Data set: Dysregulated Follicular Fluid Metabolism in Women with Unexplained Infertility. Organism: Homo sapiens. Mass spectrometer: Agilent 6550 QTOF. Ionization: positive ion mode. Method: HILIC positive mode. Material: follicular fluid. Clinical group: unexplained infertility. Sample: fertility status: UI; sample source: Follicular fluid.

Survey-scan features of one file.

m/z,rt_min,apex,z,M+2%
142.947,6.66,3.1e3,-,-
384.263,6.66,3.0e3,-,-
254.194,6.66,2.9e3,-,-
325.230,6.66,2.8e3,-,-
299.216,6.66,2.8e3,-,-
297.236,6.66,2.5e3,-,-
285.237,6.66,2.2e3,-,-
256.175,6.66,2.2e3,-,-
213.170,6.66,2.0e3,-,-
368.273,6.66,1.9e3,-,-
436.254,6.72,7.8e3,-,-
507.291,6.72,7.7e3,-,-
360.153,6.72,7.4e3,-,-
488.247,6.72,7.0e3,-,-
246.092,6.72,6.9e3,-,-
390.163,6.72,6.8e3,-,-
435.234,6.72,6.2e3,-,-
187.142,6.72,6.2e3,-,-
365.217,6.72,5.8e3,-,-
491.296,6.72,5.6e3,-,-
492.244,6.72,5.1e3,-,-
417.211,6.72,4.8e3,-,-
516.242,6.72,4.8e3,-,-
268.172,6.72,4.1e3,-,-
248.147,6.72,4.0e3,-,-
575.280,6.72,3.7e3,-,-
249.165,6.72,3.7e3,-,-
338.171,6.72,3.3e3,-,-
227.185,6.72,2.7e3,-,-
365.190,6.72,2.1e3,-,-
282.187,6.72,1.7e3,-,-
477.278,6.80,8.2e3,-,-
450.236,6.80,7.0e3,-,-
438.269,6.80,6.7e3,-,-
489.278,6.80,3.2e3,-,-
146.079,6.80,3.1e3,-,-
503.295,6.80,2.2e3,-,-
539.282,6.80,1.9e3,-,-
566.328,6.86,8.7e3,-,-
281.150,6.86,7.8e3,-,-
580.343,6.86,7.7e3,-,-
497.307,6.86,6.6e3,-,-
166.083,6.86,6.6e3,-,-
251.135,6.86,4.9e3,-,-
169.143,6.86,4.2e3,-,-
128.117,6.86,3.0e3,-,-
346.175,6.86,2.4e3,-,-
242.282,6.92,7.4e3,-,-
217.167,6.92,4.8e3,-,-
135.046,6.92,3.5e3,-,-
215.137,6.92,2.8e3,-,-
240.088,7.06,2.1e3,-,-
357.246,7.11,6.5e3,-,-
142.085,7.11,4.3e3,-,-
179.089,7.11,3.2e3,-,-
328.136,7.19,7.7e3,-,-
100.075,7.19,6.9e3,-,-
334.176,7.19,6.8e3,1,-
365.204,7.19,6.4e3,-,-
349.137,7.19,5.9e3,-,-
366.203,7.19,4.0e3,-,-
455.267,7.19,2.8e3,-,-
539.325,7.19,2.5e3,-,-
491.296,7.19,2.4e3,-,-
274.271,7.19,2.2e3,-,-
291.135,7.19,2.2e3,-,-
510.311,7.19,2.2e3,-,-
406.215,7.19,2.1e3,-,-
391.232,7.19,1.8e3,-,-
547.286,7.19,1.7e3,-,-
420.262,7.19,1.5e3,-,-
265.119,7.24,7.9e3,-,-
174.086,7.24,7.6e3,-,-
409.208,7.24,7.2e3,1,-
466.266,7.24,6.7e3,-,-
204.067,7.24,6.5e3,-,-
365.103,7.24,6.5e3,-,-
568.343,7.24,6.4e3,-,-
263.103,7.24,6.4e3,-,-
114.101,7.24,6.4e3,-,-
205.152,7.24,6.3e3,-,-
341.218,7.24,6.2e3,-,-
494.262,7.24,6.1e3,-,-
468.246,7.24,6.1e3,1,-
582.326,7.24,6.0e3,1,-
625.366,7.24,5.9e3,1,-
523.288,7.24,5.6e3,1,-
425.205,7.24,5.5e3,-,-
411.224,7.24,5.5e3,-,-
380.186,7.24,5.5e3,-,-
597.369,7.24,5.3e3,-,-
157.106,7.24,5.2e3,-,-
526.330,7.24,5.2e3,1,-
252.160,7.24,5.2e3,-,-
366.166,7.24,5.0e3,-,-
537.304,7.24,5.0e3,-,-
439.219,7.24,5.0e3,-,-
266.105,7.24,4.8e3,-,-
250.985,7.24,4.4e3,-,-
668.406,7.24,4.2e3,1,-
